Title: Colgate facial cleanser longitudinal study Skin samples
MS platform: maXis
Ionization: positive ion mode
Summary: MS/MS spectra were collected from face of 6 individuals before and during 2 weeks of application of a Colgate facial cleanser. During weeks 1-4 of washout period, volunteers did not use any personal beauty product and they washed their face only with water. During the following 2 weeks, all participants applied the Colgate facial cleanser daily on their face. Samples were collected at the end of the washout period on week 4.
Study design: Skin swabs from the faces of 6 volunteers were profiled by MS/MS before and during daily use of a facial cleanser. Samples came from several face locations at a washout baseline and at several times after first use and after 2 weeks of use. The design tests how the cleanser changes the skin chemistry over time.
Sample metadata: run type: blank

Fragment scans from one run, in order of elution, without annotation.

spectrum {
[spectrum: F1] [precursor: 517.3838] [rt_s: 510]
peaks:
Peak: 517.387 / 100
Peak: 261.147 / 58
Peak: 515.363 / 47
Peak: 233.116 / 38
Peak: 97.064 / 8
Peak: 215.139 / 8
Peak: 130.098 / 7
Peak: 147.052 / 7
Peak: 174.092 / 7
Peak: 317.197 / 6
}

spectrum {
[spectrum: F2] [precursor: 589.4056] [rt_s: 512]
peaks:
Peak: 589.404 / 100
Peak: 587.443 / 31
Peak: 411.358 / 21
Peak: 428.364 / 19
Peak: 249.149 / 16
Peak: 427.351 / 16
Peak: 333.167 / 15
Peak: 587.397 / 15
Peak: 161.136 / 14
Peak: 377.311 / 13
}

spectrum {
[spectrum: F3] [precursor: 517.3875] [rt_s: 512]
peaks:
Peak: 515.364 / 100
Peak: 517.385 / 97
Peak: 235.140 / 40
Peak: 261.154 / 38
Peak: 185.124 / 23
Peak: 206.142 / 21
Peak: 183.104 / 20
Peak: 339.201 / 17
Peak: 233.179 / 16
Peak: 347.176 / 16
}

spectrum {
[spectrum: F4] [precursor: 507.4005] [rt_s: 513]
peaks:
Peak: 507.401 / 100
Peak: 223.131 / 68
Peak: 505.370 / 29
Peak: 179.110 / 22
Peak: 93.073 / 18
Peak: 224.134 / 13
Peak: 167.070 / 11
Peak: 125.035 / 11
Peak: 223.093 / 11
Peak: 191.108 / 11
}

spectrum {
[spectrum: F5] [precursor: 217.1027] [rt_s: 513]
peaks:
Peak: 181.062 / 100
Peak: 174.945 / 23
}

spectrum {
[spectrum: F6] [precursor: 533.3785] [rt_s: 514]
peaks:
Peak: 533.379 / 100
Peak: 249.106 / 12
Peak: 531.389 / 7
Peak: 161.097 / 5
Peak: 179.107 / 5
Peak: 133.105 / 5
Peak: 121.103 / 4
Peak: 141.091 / 4
Peak: 163.150 / 4
Peak: 189.091 / 4
}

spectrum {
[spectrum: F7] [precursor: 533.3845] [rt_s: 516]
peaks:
Peak: 533.381 / 100
Peak: 279.156 / 11
Peak: 531.381 / 8
Peak: 225.187 / 8
Peak: 277.139 / 7
Peak: 183.061 / 7
Peak: 281.243 / 7
Peak: 318.790 / 6
Peak: 381.804 / 6
Peak: 307.111 / 6
}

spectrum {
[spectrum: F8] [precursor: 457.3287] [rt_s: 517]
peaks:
Peak: 457.324 / 100
Peak: 183.139 / 13
Peak: 182.128 / 10
Peak: 295.301 / 8
Peak: 455.347 / 8
Peak: 441.374 / 8
Peak: 217.149 / 7
Peak: 202.086 / 6
Peak: 271.196 / 6
Peak: 187.110 / 6
}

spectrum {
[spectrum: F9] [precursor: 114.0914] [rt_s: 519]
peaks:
Peak: 114.090 / 100
Peak: 113.084 / 22
}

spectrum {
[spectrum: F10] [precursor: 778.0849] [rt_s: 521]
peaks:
Peak: 693.999 / 100
Peak: 561.968 / 41
Peak: 778.083 / 38
Peak: 776.542 / 37
Peak: 736.037 / 27
Peak: 189.111 / 25
Peak: 101.096 / 23
Peak: 175.135 / 23
Peak: 117.091 / 21
Peak: 775.520 / 20
}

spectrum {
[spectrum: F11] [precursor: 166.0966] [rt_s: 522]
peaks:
Peak: 166.099 / 100
Peak: 124.090 / 30
Peak: 110.106 / 27
Peak: 139.060 / 13
Peak: 151.106 / 13
Peak: 106.060 / 5
}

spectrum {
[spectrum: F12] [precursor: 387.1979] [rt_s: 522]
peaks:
Peak: 387.200 / 100
Peak: 385.293 / 46
Peak: 98.062 / 20
Peak: 368.293 / 20
Peak: 95.084 / 18
Peak: 243.059 / 16
Peak: 147.064 / 16
Peak: 384.988 / 15
Peak: 385.180 / 14
Peak: 267.075 / 12
}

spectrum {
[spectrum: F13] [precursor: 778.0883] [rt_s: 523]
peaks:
Peak: 117.091 / 100
Peak: 693.983 / 93
Peak: 233.174 / 29
Peak: 736.036 / 27
Peak: 775.514 / 24
Peak: 175.130 / 21
Peak: 694.997 / 21
Peak: 694.969 / 19
Peak: 115.073 / 18
Peak: 775.559 / 17
}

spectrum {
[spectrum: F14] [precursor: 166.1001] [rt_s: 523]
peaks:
Peak: 124.084 / 100
Peak: 155.592 / 24
}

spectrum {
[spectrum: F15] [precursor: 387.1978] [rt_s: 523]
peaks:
Peak: 387.198 / 100
Peak: 355.069 / 29
Peak: 147.069 / 28
Peak: 149.129 / 28
Peak: 341.206 / 26
Peak: 197.066 / 25
Peak: 213.154 / 25
Peak: 340.356 / 23
Peak: 385.190 / 16
Peak: 385.228 / 14
}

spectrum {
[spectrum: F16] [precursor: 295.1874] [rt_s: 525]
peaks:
Peak: 195.104 / 100
Peak: 277.180 / 100
Peak: 213.123 / 91
Peak: 209.117 / 57
Peak: 261.186 / 49
Peak: 183.140 / 42
Peak: 184.107 / 40
Peak: 167.106 / 35
Peak: 109.080 / 34
Peak: 181.082 / 34
}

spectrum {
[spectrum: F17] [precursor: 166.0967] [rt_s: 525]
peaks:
Peak: 166.098 / 100
Peak: 125.085 / 13
}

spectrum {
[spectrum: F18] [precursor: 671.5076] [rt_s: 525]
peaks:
Peak: 227.127 / 100
Peak: 417.218 / 98
Peak: 671.498 / 77
Peak: 175.129 / 71
Peak: 117.090 / 69
Peak: 145.098 / 53
Peak: 201.164 / 52
Peak: 412.369 / 52
Peak: 279.121 / 46
Peak: 369.225 / 46
}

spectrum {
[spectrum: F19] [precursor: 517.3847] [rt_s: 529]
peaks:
Peak: 517.380 / 100
Peak: 515.353 / 74
Peak: 261.149 / 51
Peak: 165.101 / 26
Peak: 515.312 / 25
Peak: 159.118 / 21
Peak: 189.089 / 18
Peak: 245.187 / 17
Peak: 135.121 / 15
Peak: 233.110 / 15
}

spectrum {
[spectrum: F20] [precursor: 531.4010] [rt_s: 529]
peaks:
Peak: 275.159 / 100
Peak: 531.398 / 91
Peak: 277.171 / 17
Peak: 215.020 / 16
Peak: 529.401 / 15
Peak: 138.094 / 14
Peak: 185.152 / 13
Peak: 259.141 / 13
Peak: 205.164 / 12
Peak: 201.161 / 12
}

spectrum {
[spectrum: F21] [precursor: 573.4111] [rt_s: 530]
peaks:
Peak: 573.406 / 100
Peak: 317.167 / 98
Peak: 318.170 / 33
Peak: 319.182 / 22
Peak: 571.408 / 8
Peak: 296.187 / 7
Peak: 335.186 / 5
Peak: 301.174 / 5
Peak: 131.087 / 5
Peak: 315.155 / 5
}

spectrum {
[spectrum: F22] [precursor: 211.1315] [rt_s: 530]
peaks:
Peak: 211.129 / 100
Peak: 193.125 / 60
Peak: 175.107 / 34
Peak: 99.054 / 25
Peak: 133.103 / 23
Peak: 176.108 / 21
Peak: 113.060 / 16
Peak: 137.094 / 16
Peak: 133.887 / 5
}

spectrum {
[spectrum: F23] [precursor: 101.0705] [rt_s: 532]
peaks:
Peak: 101.071 / 100
Peak: 82.938 / 27
}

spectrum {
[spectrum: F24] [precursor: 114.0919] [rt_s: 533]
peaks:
Peak: 114.091 / 100
Peak: 114.133 / 8
Peak: 114.029 / 5
}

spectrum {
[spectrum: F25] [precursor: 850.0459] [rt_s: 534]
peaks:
Peak: 807.998 / 100
Peak: 850.046 / 45
Peak: 808.990 / 19
Peak: 299.923 / 10
Peak: 563.968 / 6
Peak: 675.987 / 5
Peak: 805.512 / 4
Peak: 695.971 / 4
Peak: 233.184 / 4
Peak: 553.324 / 4
}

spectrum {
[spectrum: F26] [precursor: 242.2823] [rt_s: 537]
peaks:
Peak: 242.284 / 100
Peak: 241.228 / 12
Peak: 241.121 / 9
}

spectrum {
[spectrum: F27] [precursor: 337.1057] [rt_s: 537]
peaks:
Peak: 95.087 / 100
Peak: 335.178 / 70
Peak: 107.082 / 64
Peak: 157.115 / 56
Peak: 181.192 / 56
Peak: 97.103 / 54
Peak: 156.133 / 54
Peak: 335.215 / 53
Peak: 321.269 / 46
Peak: 280.166 / 43
}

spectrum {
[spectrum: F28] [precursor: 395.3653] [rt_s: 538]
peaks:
Peak: 393.298 / 100
Peak: 395.371 / 75
Peak: 133.103 / 24
Peak: 87.045 / 21
Peak: 121.067 / 18
Peak: 263.174 / 17
Peak: 157.108 / 17
Peak: 145.098 / 13
Peak: 227.184 / 12
Peak: 158.102 / 12
}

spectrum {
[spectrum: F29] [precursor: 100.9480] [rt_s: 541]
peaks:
Peak: 101.072 / 100
Peak: 100.074 / 24
Peak: 100.950 / 23
Peak: 100.112 / 12
}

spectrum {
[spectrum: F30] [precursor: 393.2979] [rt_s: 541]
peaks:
Peak: 393.296 / 100
Peak: 209.132 / 23
Peak: 169.105 / 22
Peak: 235.180 / 20
Peak: 97.099 / 20
Peak: 93.074 / 19
Peak: 115.073 / 19
Peak: 124.084 / 18
Peak: 291.126 / 18
Peak: 149.015 / 16
}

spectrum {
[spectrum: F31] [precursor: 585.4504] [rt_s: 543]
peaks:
Peak: 411.363 / 100
Peak: 412.367 / 28
Peak: 413.377 / 11
Peak: 583.436 / 7
Peak: 317.167 / 6
Peak: 95.088 / 3
Peak: 285.248 / 3
Peak: 397.349 / 3
Peak: 327.197 / 3
Peak: 477.318 / 3
}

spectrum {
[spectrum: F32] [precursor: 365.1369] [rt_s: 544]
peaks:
Peak: 365.132 / 100
Peak: 265.141 / 29
Peak: 171.117 / 24
Peak: 240.163 / 23
Peak: 247.125 / 23
Peak: 161.127 / 23
Peak: 363.183 / 22
Peak: 203.131 / 21
Peak: 151.113 / 20
Peak: 242.162 / 18
}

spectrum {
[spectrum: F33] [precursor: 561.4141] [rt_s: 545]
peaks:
Peak: 561.408 / 100
Peak: 559.393 / 74
Peak: 275.124 / 33
Peak: 243.175 / 22
Peak: 558.420 / 17
Peak: 357.234 / 16
Peak: 299.317 / 16
Peak: 219.107 / 16
Peak: 233.144 / 15
Peak: 151.120 / 15
}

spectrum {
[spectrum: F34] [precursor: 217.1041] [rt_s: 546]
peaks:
Peak: 217.105 / 100
Peak: 156.964 / 14
}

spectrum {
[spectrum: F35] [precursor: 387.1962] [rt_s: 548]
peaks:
Peak: 387.191 / 100
Peak: 385.254 / 26
Peak: 371.253 / 20
Peak: 191.097 / 18
Peak: 385.281 / 18
Peak: 198.068 / 16
Peak: 334.206 / 14
Peak: 281.101 / 14
Peak: 321.304 / 13
Peak: 155.105 / 13
}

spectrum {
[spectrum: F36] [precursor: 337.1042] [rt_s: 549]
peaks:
Peak: 337.105 / 100
Peak: 335.220 / 80
Peak: 173.131 / 58
Peak: 207.238 / 55
Peak: 210.119 / 53
Peak: 97.101 / 51
Peak: 151.153 / 51
Peak: 97.076 / 43
Peak: 268.271 / 40
Peak: 294.240 / 37
}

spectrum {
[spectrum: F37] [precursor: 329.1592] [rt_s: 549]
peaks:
Peak: 329.159 / 100
Peak: 311.038 / 27
Peak: 327.248 / 22
Peak: 271.284 / 22
Peak: 255.125 / 18
Peak: 313.239 / 14
Peak: 118.089 / 13
Peak: 310.311 / 11
}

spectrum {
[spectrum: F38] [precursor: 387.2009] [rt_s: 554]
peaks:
Peak: 387.197 / 100
Peak: 385.244 / 51
Peak: 385.290 / 43
Peak: 385.188 / 36
Peak: 341.191 / 27
Peak: 166.104 / 27
Peak: 189.115 / 24
Peak: 127.080 / 23
Peak: 327.183 / 22
Peak: 240.186 / 21
}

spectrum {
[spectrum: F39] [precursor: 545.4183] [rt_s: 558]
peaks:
Peak: 261.142 / 100
Peak: 112.082 / 58
Peak: 252.185 / 55
Peak: 264.163 / 52
Peak: 185.134 / 50
Peak: 249.185 / 50
Peak: 269.185 / 48
Peak: 188.149 / 46
Peak: 225.170 / 46
Peak: 214.135 / 45
}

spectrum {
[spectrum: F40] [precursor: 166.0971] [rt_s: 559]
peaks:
Peak: 166.098 / 100
Peak: 123.123 / 40
}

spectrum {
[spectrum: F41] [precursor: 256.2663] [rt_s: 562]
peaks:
Peak: 238.256 / 100
Peak: 125.098 / 78
Peak: 136.116 / 42
Peak: 239.124 / 20
}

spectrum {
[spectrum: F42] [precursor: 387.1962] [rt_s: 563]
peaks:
Peak: 387.200 / 100
Peak: 385.253 / 32
Peak: 385.290 / 19
Peak: 339.339 / 17
Peak: 157.088 / 16
Peak: 193.114 / 15
Peak: 201.164 / 15
Peak: 129.053 / 15
Peak: 171.107 / 12
Peak: 153.107 / 11
}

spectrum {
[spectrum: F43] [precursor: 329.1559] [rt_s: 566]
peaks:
Peak: 329.157 / 100
Peak: 163.150 / 20
Peak: 294.249 / 18
Peak: 269.083 / 16
Peak: 235.133 / 14
Peak: 309.281 / 14
Peak: 207.212 / 14
Peak: 237.104 / 13
Peak: 299.257 / 13
Peak: 309.156 / 13
}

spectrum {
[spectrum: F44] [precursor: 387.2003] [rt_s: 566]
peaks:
Peak: 387.198 / 100
Peak: 385.261 / 18
Peak: 154.093 / 16
Peak: 342.120 / 16
Peak: 111.118 / 15
Peak: 99.078 / 15
Peak: 299.061 / 15
Peak: 346.120 / 14
Peak: 385.294 / 13
Peak: 339.352 / 12
}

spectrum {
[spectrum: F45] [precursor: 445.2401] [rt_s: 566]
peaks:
Peak: 445.237 / 100
Peak: 399.238 / 28
Peak: 219.147 / 26
Peak: 99.043 / 20
Peak: 153.092 / 19
Peak: 359.031 / 19
Peak: 443.282 / 17
Peak: 290.105 / 17
Peak: 147.067 / 16
Peak: 181.084 / 15
}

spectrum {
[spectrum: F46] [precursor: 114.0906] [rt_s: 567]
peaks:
Peak: 114.092 / 100
Peak: 114.218 / 10
Peak: 114.257 / 9
}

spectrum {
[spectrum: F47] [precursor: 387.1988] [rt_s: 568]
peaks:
Peak: 387.199 / 100
Peak: 385.263 / 16
Peak: 269.147 / 14
Peak: 123.112 / 12
Peak: 111.083 / 10
Peak: 255.242 / 10
Peak: 339.345 / 8
Peak: 341.189 / 8
Peak: 109.061 / 7
Peak: 147.063 / 7
}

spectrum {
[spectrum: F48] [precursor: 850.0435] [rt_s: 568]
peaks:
Peak: 808.001 / 100
Peak: 850.042 / 50
Peak: 675.977 / 18
Peak: 808.999 / 16
Peak: 117.092 / 10
Peak: 236.958 / 7
Peak: 87.043 / 6
Peak: 543.963 / 6
Peak: 451.954 / 6
Peak: 471.978 / 6
}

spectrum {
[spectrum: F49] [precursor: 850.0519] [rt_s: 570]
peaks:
Peak: 807.996 / 100
Peak: 850.044 / 55
Peak: 675.986 / 16
Peak: 808.997 / 16
Peak: 543.974 / 6
Peak: 175.134 / 6
Peak: 563.968 / 6
Peak: 319.937 / 6
Peak: 359.951 / 6
Peak: 523.952 / 5
}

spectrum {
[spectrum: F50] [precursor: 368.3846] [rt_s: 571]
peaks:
Peak: 368.387 / 100
Peak: 352.310 / 11
Peak: 193.045 / 10
Peak: 101.061 / 9
Peak: 237.111 / 8
Peak: 237.148 / 6
Peak: 349.291 / 6
Peak: 189.114 / 5
Peak: 366.135 / 4
Peak: 125.078 / 4
}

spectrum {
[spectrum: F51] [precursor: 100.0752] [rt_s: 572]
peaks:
Peak: 100.075 / 100
Peak: 98.954 / 15
Peak: 98.713 / 7
Peak: 100.109 / 7
}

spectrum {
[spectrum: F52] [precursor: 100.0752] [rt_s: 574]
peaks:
Peak: 100.076 / 100
Peak: 82.940 / 22
}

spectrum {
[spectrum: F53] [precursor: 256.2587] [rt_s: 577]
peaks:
Peak: 179.142 / 100
Peak: 165.172 / 88
Peak: 237.174 / 73
Peak: 181.083 / 68
Peak: 141.051 / 64
Peak: 218.236 / 25
}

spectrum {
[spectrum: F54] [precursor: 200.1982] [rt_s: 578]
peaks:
Peak: 200.201 / 100
Peak: 175.963 / 16
Peak: 99.070 / 15
Peak: 102.092 / 14
}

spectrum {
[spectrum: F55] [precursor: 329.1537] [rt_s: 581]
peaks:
Peak: 329.153 / 100
Peak: 152.121 / 51
Peak: 233.117 / 31
Peak: 129.089 / 30
Peak: 207.143 / 25
Peak: 228.896 / 23
Peak: 265.068 / 23
Peak: 327.174 / 19
Peak: 258.885 / 15
Peak: 166.117 / 5
}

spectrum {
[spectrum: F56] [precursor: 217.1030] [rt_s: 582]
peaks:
Peak: 217.099 / 100
Peak: 197.876 / 5
}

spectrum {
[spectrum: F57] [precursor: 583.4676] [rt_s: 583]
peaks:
Peak: 395.363 / 100
Peak: 411.360 / 44
Peak: 581.464 / 36
Peak: 189.113 / 35
Peak: 583.460 / 23
Peak: 412.355 / 23
Peak: 396.377 / 21
Peak: 171.103 / 19
Peak: 413.376 / 19
Peak: 159.115 / 19
}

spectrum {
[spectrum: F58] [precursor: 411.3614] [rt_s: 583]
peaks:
Peak: 201.130 / 100
Peak: 411.366 / 93
Peak: 173.119 / 91
Peak: 285.303 / 91
Peak: 195.175 / 89
Peak: 409.309 / 72
Peak: 203.167 / 64
Peak: 275.202 / 64
Peak: 395.368 / 62
Peak: 350.145 / 61
}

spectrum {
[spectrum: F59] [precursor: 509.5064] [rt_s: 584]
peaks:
Peak: 254.247 / 100
Peak: 282.272 / 53
Peak: 283.278 / 22
Peak: 226.214 / 18
Peak: 255.244 / 17
Peak: 253.262 / 14
Peak: 281.294 / 10
Peak: 271.271 / 10
Peak: 424.787 / 8
Peak: 225.231 / 7
}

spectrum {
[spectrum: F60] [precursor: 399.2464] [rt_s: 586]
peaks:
Peak: 299.156 / 100
Peak: 217.117 / 98
Peak: 199.079 / 64
Peak: 101.098 / 56
Peak: 109.104 / 49
Peak: 235.063 / 48
Peak: 397.310 / 47
Peak: 353.168 / 44
Peak: 240.119 / 33
}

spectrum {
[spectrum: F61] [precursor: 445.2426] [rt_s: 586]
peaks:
Peak: 445.244 / 100
Peak: 277.187 / 28
Peak: 343.182 / 27
Peak: 123.083 / 26
Peak: 135.053 / 25
Peak: 314.124 / 24
Peak: 183.107 / 23
Peak: 443.346 / 21
Peak: 443.219 / 20
Peak: 111.123 / 20
}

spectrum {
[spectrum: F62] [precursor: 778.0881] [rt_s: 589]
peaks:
Peak: 693.988 / 100
Peak: 778.087 / 26
Peak: 736.035 / 21
Peak: 561.970 / 11
Peak: 449.952 / 11
Peak: 695.996 / 10
Peak: 737.051 / 10
Peak: 541.963 / 9
Peak: 521.955 / 8
Peak: 236.964 / 8
}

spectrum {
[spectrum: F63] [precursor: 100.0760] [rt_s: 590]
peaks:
Peak: 100.074 / 100
Peak: 100.522 / 6
}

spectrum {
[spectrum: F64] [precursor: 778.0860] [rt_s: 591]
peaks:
Peak: 693.987 / 100
Peak: 694.992 / 38
Peak: 736.045 / 26
Peak: 778.080 / 24
Peak: 561.965 / 14
Peak: 226.923 / 9
Peak: 449.956 / 9
Peak: 246.934 / 8
Peak: 348.958 / 8
Peak: 523.966 / 8
}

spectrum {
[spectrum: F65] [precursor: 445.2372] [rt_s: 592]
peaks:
Peak: 445.235 / 100
Peak: 443.345 / 37
Peak: 82.988 / 31
Peak: 265.190 / 26
Peak: 341.197 / 22
Peak: 399.245 / 22
Peak: 190.109 / 18
Peak: 443.254 / 18
Peak: 245.100 / 17
Peak: 125.135 / 15
}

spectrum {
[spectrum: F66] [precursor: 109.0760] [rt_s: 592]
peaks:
Peak: 109.075 / 100
Peak: 98.952 / 57
}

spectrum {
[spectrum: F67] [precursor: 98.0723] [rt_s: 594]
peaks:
Peak: 98.073 / 100
Peak: 80.939 / 12
}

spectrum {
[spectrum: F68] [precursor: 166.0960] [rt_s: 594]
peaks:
Peak: 166.096 / 100
Peak: 124.086 / 12
}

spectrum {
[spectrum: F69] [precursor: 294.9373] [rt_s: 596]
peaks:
Peak: 226.951 / 100
Peak: 270.926 / 25
Peak: 90.974 / 20
Peak: 158.963 / 18
Peak: 191.020 / 11
Peak: 227.954 / 10
Peak: 213.012 / 9
Peak: 252.965 / 9
Peak: 206.012 / 9
Peak: 236.025 / 8
}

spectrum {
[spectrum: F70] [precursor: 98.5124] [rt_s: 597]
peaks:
Peak: 87.003 / 100
Peak: 90.949 / 98
Peak: 86.976 / 40
Peak: 79.002 / 31
Peak: 96.012 / 28
Peak: 95.948 / 14
}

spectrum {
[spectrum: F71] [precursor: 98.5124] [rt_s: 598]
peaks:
Peak: 87.004 / 100
Peak: 97.009 / 46
Peak: 96.012 / 31
Peak: 88.004 / 18
Peak: 90.947 / 12
Peak: 89.952 / 4
}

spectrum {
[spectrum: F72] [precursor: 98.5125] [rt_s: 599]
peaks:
Peak: 87.005 / 100
Peak: 78.000 / 18
Peak: 97.009 / 14
Peak: 96.010 / 14
Peak: 88.009 / 13
Peak: 90.945 / 4
}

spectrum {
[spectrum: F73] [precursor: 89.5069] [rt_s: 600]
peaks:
Peak: 87.005 / 100
Peak: 77.998 / 17
Peak: 86.007 / 7
Peak: 88.003 / 4
}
